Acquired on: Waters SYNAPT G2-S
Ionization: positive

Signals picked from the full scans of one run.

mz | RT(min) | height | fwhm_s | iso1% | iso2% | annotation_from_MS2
381.078 | 1.93 | 1.8e4 | 21 | - | - |
223.096 | 1.93 | 1.4e4 | 12 | - | - |
367.063 | 1.93 | 1.2e4 | 16 | - | - |
240.123 | 1.93 | 9.3e3 | 24 | - | - |
107.049 | 1.93 | 9.1e3 | 16 | - | - |
171.065 | 1.93 | 7.8e3 | 16 | - | - |
254.101 | 1.93 | 6.9e3 | 41 | - | - |
104.050 | 1.93 | 6.6e3 | 21 | - | - |
199.021 | 1.93 | 6.3e3 | 21 | - | - |
192.102 | 1.93 | 6.2e3 | 16 | - | - |
274.092 | 1.93 | 5.6e3 | 12 | - | - |
135.044 | 1.93 | 5.6e3 | 32 | - | - |
194.118 | 1.93 | 5.2e3 | 12 | - | - |
150.055 | 1.93 | 5.0e3 | 34 | - | - |
181.072 | 1.99 | 1.6e6 | 21 | - | - |
247.129 | 1.99 | 2.1e5 | 12 | - | - |
201.123 | 1.99 | 1.0e5 | 12 | - | - |
132.102 | 1.99 | 7.0e4 | 21 | - | - |
206.045 | 1.99 | 4.4e4 | 12 | - | - |
121.028 | 1.99 | 3.8e4 | 21 | - | - |
195.113 | 1.99 | 3.3e4 | 25 | - | - |
130.050 | 1.99 | 1.7e4 | 25 | - | - |
255.133 | 1.99 | 1.7e4 | 12 | - | - |
286.139 | 1.99 | 1.5e4 | 21 | - | - |
229.118 | 1.99 | 1.4e4 | 17 | - | - |
269.111 | 1.99 | 9.1e3 | 17 | - | - |
198.112 | 1.99 | 8.2e3 | 24 | - | - |
277.116 | 1.99 | 7.9e3 | 12 | - | - |
173.056 | 1.99 | 7.0e3 | 21 | - | - |
243.083 | 1.99 | 6.6e3 | 12 | - | - |
209.128 | 1.99 | 5.3e3 | 17 | - | - |
155.118 | 1.99 | 5.3e3 | 16 | - | - |
211.108 | 1.99 | 5.2e3 | 21 | - | - |
167.069 | 1.99 | 5.1e3 | 12 | - | - |
188.071 | 2.05 | 7.4e5 | 12 | - | - | C11H10NO2+
146.060 | 2.05 | 3.3e5 | 16 | - | - |
211.057 | 2.05 | 1.8e5 | 24 | - | - |
144.081 | 2.05 | 1.1e5 | 21 | - | - | C10H10N+
118.065 | 2.05 | 9.6e4 | 16 | - | - |
120.044 | 2.05 | 6.9e4 | 16 | - | - |
162.055 | 2.05 | 6.7e4 | 12 | - | - |
205.097 | 2.05 | 6.6e4 | 24 | - | - |
151.039 | 2.05 | 4.1e4 | 12 | - | - |
385.145 | 2.05 | 3.3e4 | 16 | 18 | - |
143.073 | 2.05 | 2.3e4 | 29 | - | - |
132.080 | 2.05 | 1.8e4 | 16 | - | - |
235.107 | 2.05 | 1.5e4 | 16 | - | - |
399.125 | 2.05 | 1.4e4 | 29 | - | - |
115.054 | 2.05 | 1.2e4 | 16 | - | - |
117.057 | 2.05 | 1.1e4 | 24 | - | - |
134.060 | 2.05 | 1.0e4 | 24 | 11 | - |
255.084 | 2.05 | 8.3e3 | 21 | - | - |
344.206 | 2.05 | 7.8e3 | 16 | - | - |
160.076 | 2.05 | 7.0e3 | 12 | - | - |
196.095 | 2.05 | 5.7e3 | 45 | - | - |
317.120 | 2.13 | 5.9e4 | 17 | - | - |
153.055 | 2.13 | 4.7e4 | 17 | - | - |
288.180 | 2.13 | 3.8e4 | 21 | - | - |
116.071 | 2.13 | 2.3e4 | 17 | - | - |
125.060 | 2.13 | 2.2e4 | 21 | - | - |
338.087 | 2.13 | 2.0e4 | 34 | - | - |
166.086 | 2.13 | 1.8e4 | 17 | - | - |
210.112 | 2.13 | 1.6e4 | 12 | - | - |
197.128 | 2.13 | 1.5e4 | 17 | - | - |
134.096 | 2.13 | 1.2e4 | 29 | - | - |
195.065 | 2.13 | 1.2e4 | 21 | - | - |
117.070 | 2.13 | 7.5e3 | 17 | - | - |
400.125 | 2.13 | 6.2e3 | 17 | - | - |
165.054 | 2.13 | 6.0e3 | 29 | - | - |
177.055 | 2.19 | 2.5e4 | 17 | - | - |
393.078 | 2.19 | 1.1e4 | 21 | - | - |
360.200 | 2.19 | 9.0e3 | 21 | - | - |
149.060 | 2.19 | 7.8e3 | 21 | - | - |
301.085 | 2.19 | 5.2e3 | 22 | - | - |
403.157 | 2.19 | 4.9e3 | 22 | - | - |
395.094 | 2.27 | 6.8e4 | 25 | - | - |
219.063 | 2.27 | 2.3e4 | 20 | - | - |
137.060 | 2.27 | 1.4e4 | 34 | - | - |
401.141 | 2.27 | 1.4e4 | 20 | 20 | - |
381.115 | 2.27 | 1.3e4 | 20 | - | - |
179.070 | 2.27 | 1.1e4 | 22 | - | - |
225.073 | 2.27 | 1.0e4 | 20 | - | - |
263.102 | 2.27 | 9.4e3 | 37 | - | - |
203.081 | 2.27 | 9.2e3 | 17 | - | - |
439.156 | 2.27 | 7.9e3 | 29 | - | - |
197.079 | 2.27 | 7.8e3 | 24 | - | - |
152.070 | 2.27 | 6.5e3 | 24 | - | - |
231.063 | 2.27 | 5.3e3 | 29 | - | - |
130.050 | 2.33 | 1.3e6 | 12 | - | - |
287.100 | 2.33 | 1.1e6 | 12 | - | - | C13H16N2O4 [M+Na]+
265.117 | 2.33 | 7.9e5 | 12 | 12 | 1 | C13H16N2O4 [M+H]+
136.076 | 2.33 | 1.7e5 | 20 | - | - |
129.066 | 2.33 | 1.6e5 | 12 | - | - |
247.108 | 2.33 | 1.3e5 | 29 | - | - |
243.134 | 2.33 | 9.7e4 | 17 | - | - |
147.077 | 2.33 | 9.1e4 | 17 | - | - |
220.097 | 2.33 | 2.8e4 | 20 | - | - |
102.055 | 2.33 | 2.0e4 | 20 | - | - |
270.074 | 2.33 | 2.0e4 | 17 | - | - |
101.071 | 2.33 | 1.7e4 | 17 | - | - |
174.055 | 2.33 | 1.5e4 | 24 | - | - |
340.175 | 2.33 | 8.2e3 | 20 | 26 | - |
284.093 | 2.33 | 7.5e3 | 20 | - | - |
300.180 | 2.33 | 7.2e3 | 25 | - | - |
421.109 | 2.33 | 5.5e3 | 16 | - | - |
437.141 | 2.41 | 4.0e5 | 16 | 19 | - |
118.065 | 2.41 | 1.5e5 | 16 | - | - |
203.107 | 2.41 | 9.8e4 | 12 | - | - |
105.034 | 2.41 | 6.5e4 | 20 | - | - |
157.101 | 2.41 | 4.8e4 | 12 | - | - |
453.114 | 2.41 | 3.6e4 | 12 | - | - |
397.109 | 2.41 | 1.6e4 | 12 | - | - |
175.112 | 2.41 | 1.5e4 | 16 | - | - |
258.170 | 2.41 | 1.5e4 | 12 | - | - |
123.044 | 2.41 | 1.3e4 | 20 | - | - |
330.191 | 2.41 | 1.2e4 | 17 | - | - |
272.092 | 2.41 | 1.0e4 | 20 | - | - |
225.123 | 2.41 | 9.5e3 | 12 | - | - |
379.137 | 2.41 | 6.4e3 | 16 | - | - |
221.117 | 2.41 | 6.0e3 | 16 | - | - |
141.070 | 2.41 | 5.5e3 | 16 | - | - |
353.084 | 2.41 | 5.0e3 | 24 | - | - |
130.066 | 2.47 | 5.2e4 | 20 | - | - |
177.055 | 2.47 | 3.0e4 | 12 | - | - | C10H9O3+
285.130 | 2.47 | 1.8e4 | 32 | - | - |
147.044 | 2.47 | 1.2e4 | 25 | - | - |
281.099 | 2.47 | 1.1e4 | 24 | - | - |
158.060 | 2.47 | 1.0e4 | 29 | - | - |
221.079 | 2.47 | 1.0e4 | 16 | - | - |
326.195 | 2.47 | 8.3e3 | 24 | - | - |
342.190 | 2.47 | 7.8e3 | 17 | - | - |
165.091 | 2.47 | 6.2e3 | 17 | - | - |
183.101 | 2.47 | 6.2e3 | 25 | - | - |
179.107 | 2.47 | 5.6e3 | 34 | - | - |
283.115 | 2.53 | 2.6e5 | 24 | - | - |
425.177 | 2.53 | 2.3e4 | 16 | 18 | - |
350.087 | 2.53 | 1.1e4 | 16 | - | - |
423.161 | 2.53 | 8.0e3 | 34 | 19 | - |
407.094 | 2.53 | 8.0e3 | 41 | - | - |
316.212 | 2.53 | 7.8e3 | 16 | - | - |
191.143 | 2.53 | 6.3e3 | 20 | - | - |
305.098 | 2.53 | 5.9e3 | 42 | - | - |
302.196 | 2.61 | 8.1e4 | 17 | 15 | - |
239.089 | 2.61 | 2.3e4 | 17 | - | - |
367.136 | 2.61 | 1.5e4 | 17 | - | - |
146.060 | 2.61 | 9.3e3 | 17 | - | - |
369.151 | 2.67 | 8.8e4 | 17 | - | - |
225.110 | 2.67 | 7.3e4 | 17 | - | - |
135.044 | 2.67 | 6.1e4 | 17 | - | - |
451.120 | 2.67 | 4.8e4 | 12 | 18 | - |
130.050 | 2.67 | 4.2e4 | 17 | - | - |
260.186 | 2.67 | 1.3e4 | 12 | - | - |
411.127 | 2.67 | 1.0e4 | 22 | - | - |
269.136 | 2.67 | 9.1e3 | 17 | - | - |
489.192 | 2.67 | 6.9e3 | 29 | - | - |
182.129 | 2.67 | 5.5e3 | 24 | - | - |
107.049 | 2.67 | 5.3e3 | 29 | - | - |
149.096 | 2.67 | 5.3e3 | 46 | - | - |
328.212 | 2.75 | 2.2e4 | 17 | 22 | - |
241.105 | 2.75 | 1.4e4 | 25 | - | - |
387.125 | 2.75 | 8.7e3 | 17 | - | - |
275.089 | 2.75 | 7.6e3 | 25 | - | - |
207.101 | 2.75 | 7.1e3 | 45 | - | - |
425.141 | 2.75 | 6.4e3 | 17 | - | - |
189.091 | 2.75 | 6.0e3 | 29 | - | - |
119.086 | 2.75 | 5.0e3 | 34 | - | - |
374.084 | 2.81 | 6.4e4 | 17 | - | - |
130.065 | 2.81 | 5.6e4 | 17 | - | - | C9H8N+
235.169 | 2.81 | 5.2e4 | 17 | - | - |
451.193 | 2.81 | 1.8e4 | 17 | 24 | - |
383.130 | 2.81 | 1.8e4 | 29 | 16 | - |
177.127 | 2.81 | 1.7e4 | 20 | - | - |
429.211 | 2.81 | 1.3e4 | 20 | 19 | - |
159.117 | 2.81 | 1.1e4 | 17 | - | - |
126.022 | 2.81 | 6.9e3 | 12 | - | - |
357.115 | 2.81 | 5.4e3 | 17 | - | - |
239.126 | 2.89 | 9.0e3 | 25 | - | - |
197.080 | 2.95 | 1.1e4 | 20 | - | - |
307.115 | 2.95 | 7.1e3 | 20 | - | - |
480.186 | 2.95 | 5.1e3 | 32 | - | - |
279.131 | 3.01 | 6.3e5 | 12 | - | - |
257.150 | 3.01 | 5.1e5 | 15 | - | - | C12H21N2O4+
272.185 | 3.01 | 3.0e5 | 15 | - | - |
240.123 | 3.01 | 5.6e4 | 29 | - | - |
130.050 | 3.01 | 5.0e4 | 15 | 7 | - |
344.206 | 3.01 | 2.9e4 | 15 | - | - |
147.077 | 3.01 | 2.1e4 | 15 | - | - |
129.066 | 3.01 | 1.9e4 | 15 | - | - |
137.060 | 3.01 | 1.8e4 | 15 | - | - |
213.112 | 3.01 | 1.6e4 | 29 | - | - |
397.109 | 3.01 | 1.3e4 | 12 | - | - |
221.080 | 3.01 | 1.2e4 | 12 | - | - |
288.084 | 3.01 | 9.1e3 | 20 | - | - |
281.137 | 3.01 | 8.2e3 | 15 | - | - |
109.065 | 3.01 | 6.3e3 | 24 | - | - |
239.089 | 3.09 | 5.3e4 | 25 | - | - |
423.161 | 3.09 | 1.3e4 | 13 | - | - |
483.146 | 3.09 | 1.2e4 | 40 | - | - |
217.158 | 3.09 | 8.3e3 | 17 | - | - |
399.125 | 3.15 | 1.4e4 | 25 | 17 | - |
316.211 | 3.15 | 7.6e3 | 17 | - | - |
311.182 | 3.15 | 5.8e3 | 20 | - | - |
469.166 | 3.15 | 5.7e3 | 20 | - | - |
467.151 | 3.15 | 5.5e3 | 28 | - | - |
265.105 | 3.15 | 5.0e3 | 33 | - | - |
261.109 | 3.23 | 2.6e5 | 13 | - | - |
203.107 | 3.23 | 9.5e4 | 17 | - | - | C13H15O2+
157.101 | 3.23 | 6.7e4 | 17 | - | - |
175.112 | 3.23 | 2.4e4 | 17 | - | - |
191.070 | 3.23 | 1.5e4 | 25 | - | - |
425.141 | 3.23 | 1.5e4 | 17 | 16 | - |
223.094 | 3.23 | 8.7e3 | 25 | - | - |
141.070 | 3.23 | 8.2e3 | 17 | - | - |
291.131 | 3.29 | 2.6e4 | 17 | - | - |
269.149 | 3.29 | 1.4e4 | 17 | - | - |
463.156 | 3.29 | 8.3e3 | 28 | - | - |
107.049 | 3.29 | 6.4e3 | 20 | - | - |
260.089 | 3.29 | 5.8e3 | 21 | - | - |
286.108 | 3.29 | 5.5e3 | 13 | - | - |
272.185 | 3.37 | 4.8e4 | 24 | - | - |
330.227 | 3.37 | 1.5e4 | 15 | 21 | - |
177.055 | 3.37 | 6.3e3 | 28 | - | - |
188.071 | 3.37 | 5.5e3 | 12 | - | - |
284.185 | 3.42 | 1.3e5 | 12 | - | - |
473.198 | 3.42 | 2.4e4 | 17 | - | - |
345.152 | 3.42 | 1.9e4 | 20 | - | - |
279.131 | 3.42 | 1.4e4 | 15 | - | - |
437.141 | 3.42 | 1.4e4 | 17 | - | - |
387.162 | 3.42 | 1.1e4 | 20 | - | - |
165.091 | 3.42 | 5.3e3 | 20 | - | - |
385.146 | 3.48 | 7.0e4 | 15 | 17 | - |
462.232 | 3.48 | 1.4e4 | 24 | 24 | - |
209.115 | 3.48 | 1.2e4 | 15 | 11 | - |
407.129 | 3.48 | 6.4e3 | 15 | 14 | - |
330.137 | 3.56 | 2.3e4 | 20 | - | - |
346.222 | 3.56 | 1.6e4 | 17 | - | - |
221.079 | 3.56 | 1.1e4 | 20 | - | - |
411.198 | 3.56 | 1.1e4 | 17 | - | - |
225.110 | 3.62 | 2.8e4 | 17 | - | - |
332.243 | 3.70 | 2.0e4 | 33 | - | - |
316.211 | 3.70 | 9.8e3 | 17 | - | - |
443.127 | 3.76 | 1.1e4 | 17 | 23 | - |
841.285 | 3.76 | 8.6e3 | 12 | 51 | 9 |
393.116 | 3.76 | 7.9e3 | 17 | - | - |
189.091 | 3.76 | 7.4e3 | 25 | - | - |
394.034 | 3.76 | 5.1e3 | 20 | - | - |
363.143 | 3.84 | 1.1e6 | 15 | 18 | 3 | C19H23O7+
381.154 | 3.84 | 2.0e5 | 15 | 18 | 3 |
819.303 | 3.84 | 1.6e5 | 12 | 38 | 10 |
345.133 | 3.84 | 7.0e4 | 15 | 18 | - |
281.117 | 3.84 | 4.0e4 | 15 | 19 | - |
271.133 | 3.84 | 3.7e4 | 15 | 19 | - |
816.294 | 3.84 | 3.5e4 | 20 | 84 | - |
327.123 | 3.84 | 3.5e4 | 15 | 20 | - |
253.122 | 3.84 | 2.6e4 | 15 | 17 | - |
199.112 | 3.84 | 2.6e4 | 15 | - | - |
227.107 | 3.84 | 2.0e4 | 15 | - | - |
403.135 | 3.84 | 1.9e4 | 20 | 21 | - |
400.127 | 3.84 | 1.6e4 | 12 | 38 | - |
302.196 | 3.84 | 1.6e4 | 20 | - | - |
265.122 | 3.84 | 1.5e4 | 15 | - | - |
283.132 | 3.84 | 1.5e4 | 15 | 23 | - |
171.117 | 3.84 | 1.4e4 | 15 | - | - |
483.146 | 3.84 | 1.3e4 | 15 | 21 | 5 |
835.270 | 3.84 | 1.3e4 | 12 | 42 | 14 |
210.054 | 3.84 | 1.3e4 | 15 | 23 | - |
608.209 | 3.84 | 1.2e4 | 24 | - | - |
219.059 | 3.84 | 1.1e4 | 20 | 17 | - |
309.112 | 3.84 | 9.7e3 | 29 | - | - |
225.128 | 3.84 | 9.4e3 | 15 | - | - |
328.211 | 3.84 | 9.2e3 | 15 | - | - |
237.127 | 3.84 | 8.7e3 | 15 | - | - |
377.090 | 3.84 | 8.1e3 | 29 | 17 | - |
213.127 | 3.84 | 5.1e3 | 20 | - | - |
383.131 | 3.90 | 9.0e4 | 17 | - | - |
407.167 | 3.90 | 4.2e4 | 17 | 20 | - |
417.115 | 3.90 | 2.5e4 | 25 | - | - |
259.094 | 3.90 | 1.8e4 | 17 | - | - |
275.089 | 3.90 | 1.3e4 | 12 | - | - |
131.049 | 3.90 | 1.2e4 | 16 | - | - |
387.162 | 3.90 | 1.1e4 | 12 | - | - |
481.130 | 3.90 | 8.3e3 | 17 | - | - |
103.054 | 3.90 | 7.6e3 | 16 | - | - |
207.100 | 3.90 | 7.6e3 | 17 | - | - |
433.109 | 3.96 | 2.0e4 | 21 | - | - |
171.080 | 3.96 | 6.3e3 | 21 | - | - |
233.117 | 3.96 | 6.0e3 | 29 | - | - |
425.142 | 3.96 | 5.1e3 | 20 | - | - |
617.215 | 4.04 | 6.2e4 | 21 | 67 | - |
418.137 | 4.04 | 4.1e4 | 21 | 41 | - |
421.231 | 4.04 | 2.5e4 | 25 | - | - |
409.132 | 4.04 | 1.1e4 | 25 | 35 | - |
235.112 | 4.04 | 1.1e4 | 25 | - | - |
452.075 | 4.04 | 8.5e3 | 22 | 29 | - |
274.201 | 4.04 | 8.5e3 | 16 | - | - |
440.127 | 4.04 | 7.7e3 | 13 | - | - |
421.146 | 4.10 | 2.0e6 | 17 | 19 | 3 |
159.117 | 4.10 | 1.0e6 | 13 | 11 | 1 |
205.123 | 4.10 | 5.8e5 | 13 | 12 | 2 |
245.115 | 4.10 | 4.8e5 | 17 | 13 | - |
117.070 | 4.10 | 3.6e5 | 17 | 9 | - |
163.075 | 4.10 | 3.5e5 | 13 | 9 | 2 |
381.154 | 4.10 | 1.4e5 | 17 | 19 | - |
380.207 | 4.10 | 1.3e5 | 22 | - | - |
107.049 | 4.10 | 8.5e4 | 17 | - | - |
416.191 | 4.10 | 8.2e4 | 13 | 21 | - |
115.054 | 4.10 | 7.6e4 | 17 | 12 | - |
131.086 | 4.10 | 7.2e4 | 17 | 10 | - |
147.081 | 4.10 | 6.7e4 | 13 | - | - |
129.070 | 4.10 | 6.0e4 | 17 | - | - |
177.091 | 4.10 | 5.6e4 | 13 | - | - |
317.138 | 4.10 | 5.2e4 | 13 | 19 | - |
299.127 | 4.10 | 4.8e4 | 13 | 17 | - |
128.062 | 4.10 | 3.9e4 | 17 | - | - |
119.086 | 4.10 | 3.8e4 | 17 | - | - |
177.127 | 4.10 | 3.5e4 | 17 | - | - |
459.196 | 4.10 | 3.3e4 | 21 | - | - |
819.303 | 4.10 | 3.1e4 | 13 | - | - |
183.117 | 4.10 | 3.0e4 | 13 | - | - |
281.117 | 4.10 | 2.7e4 | 17 | - | - |
187.112 | 4.10 | 2.6e4 | 13 | - | - |
169.101 | 4.10 | 1.7e4 | 13 | - | - |
201.127 | 4.10 | 1.6e4 | 17 | - | - |
263.106 | 4.10 | 1.6e4 | 13 | - | - |
399.164 | 4.10 | 1.6e4 | 17 | 18 | - |
157.101 | 4.10 | 1.4e4 | 17 | - | - |
105.070 | 4.10 | 1.4e4 | 17 | - | - |
439.120 | 4.10 | 1.2e4 | 21 | - | - |
135.081 | 4.10 | 1.1e4 | 17 | - | - |
335.148 | 4.10 | 1.1e4 | 17 | - | - |
144.093 | 4.10 | 1.1e4 | 29 | - | - |
145.065 | 4.10 | 1.0e4 | 17 | - | - |
155.086 | 4.10 | 9.9e3 | 22 | - | - |
141.070 | 4.10 | 9.7e3 | 17 | - | - |
255.138 | 4.10 | 9.3e3 | 13 | - | - |
143.085 | 4.10 | 9.1e3 | 17 | - | - |
181.101 | 4.10 | 8.7e3 | 21 | - | - |
225.127 | 4.10 | 7.6e3 | 22 | - | - |
195.117 | 4.10 | 7.6e3 | 13 | - | - |
153.070 | 4.10 | 6.8e3 | 21 | - | - |
142.077 | 4.10 | 6.6e3 | 17 | - | - |
168.081 | 4.10 | 6.0e3 | 17 | - | - |
223.112 | 4.10 | 5.9e3 | 24 | - | - |
211.112 | 4.10 | 5.8e3 | 21 | - | - |
152.062 | 4.10 | 5.8e3 | 17 | - | - |
154.077 | 4.10 | 5.2e3 | 21 | - | - |
127.054 | 4.10 | 5.1e3 | 17 | - | - |
229.122 | 4.10 | 4.9e3 | 13 | - | - |
265.105 | 4.18 | 3.5e4 | 13 | 11 | - |
833.281 | 4.18 | 2.0e4 | 17 | 44 | - |
425.127 | 4.18 | 7.1e3 | 25 | - | - |
435.125 | 4.24 | 1.9e6 | 17 | 18 | 7 |
395.133 | 4.24 | 9.9e5 | 17 | 18 | 3 |
191.107 | 4.24 | 7.8e5 | 17 | 11 | 1 |
847.261 | 4.24 | 3.9e5 | 17 | 38 | - |
377.123 | 4.24 | 1.5e5 | 17 | 18 | - |
359.112 | 4.24 | 1.1e5 | 17 | 18 | - |
145.101 | 4.24 | 8.3e4 | 17 | 10 | - |
451.098 | 4.24 | 6.6e4 | 17 | - | - |
495.182 | 4.24 | 4.2e4 | 17 | - | - |
331.117 | 4.24 | 4.2e4 | 17 | 19 | - |
197.081 | 4.24 | 3.9e4 | 20 | - | - |
417.115 | 4.24 | 2.8e4 | 17 | 19 | - |
303.122 | 4.24 | 2.7e4 | 17 | - | - |
349.128 | 4.24 | 2.6e4 | 17 | 19 | - |
226.049 | 4.24 | 1.7e4 | 17 | 19 | - |
313.107 | 4.24 | 1.6e4 | 17 | - | - |
161.060 | 4.24 | 1.6e4 | 42 | - | - |
141.018 | 4.24 | 1.3e4 | 25 | - | - |
317.069 | 4.24 | 1.3e4 | 17 | 13 | - |
333.131 | 4.24 | 1.3e4 | 12 | - | - |
341.102 | 4.24 | 1.1e4 | 17 | - | - |
391.069 | 4.24 | 8.4e3 | 12 | - | - |
326.196 | 4.24 | 7.0e3 | 17 | - | - |
201.091 | 4.24 | 6.8e3 | 17 | - | - |
133.065 | 4.24 | 5.8e3 | 20 | - | - |
251.126 | 4.24 | 4.9e3 | 17 | - | - |
261.148 | 4.24 | 4.8e3 | 17 | - | - |
316.115 | 4.32 | 1.8e4 | 21 | - | - |
457.107 | 4.32 | 6.0e3 | 54 | - | - |
409.146 | 4.38 | 5.1e3 | 16 | - | - |
293.146 | 4.44 | 5.1e5 | 16 | 12 | 2 |
271.165 | 4.44 | 2.3e5 | 12 | - | - |
130.050 | 4.44 | 4.5e4 | 12 | - | - |
147.077 | 4.44 | 2.4e4 | 16 | - | - |
267.120 | 4.44 | 8.1e3 | 24 | - | - |
253.155 | 4.44 | 6.6e3 | 20 | - | - |
276.121 | 4.44 | 5.2e3 | 17 | - | - |
219.101 | 4.52 | 9.3e5 | 17 | 12 | - | C13H15O3+
191.107 | 4.52 | 4.8e5 | 17 | 11 | - |
145.101 | 4.52 | 1.9e5 | 17 | 11 | - |
430.170 | 4.52 | 1.3e5 | 17 | 20 | 3 | C19H28NO10+
311.148 | 4.52 | 8.6e4 | 12 | 16 | - |
173.096 | 4.52 | 7.7e4 | 20 | 12 | - |
254.139 | 4.52 | 5.2e4 | 17 | 14 | - |
115.054 | 4.52 | 4.1e4 | 13 | - | - |
297.144 | 4.52 | 3.7e4 | 17 | - | - |
611.156 | 4.52 | 3.4e4 | 13 | - | - |
237.112 | 4.52 | 3.2e4 | 17 | 13 | - |
129.067 | 4.52 | 3.1e4 | 17 | - | - |
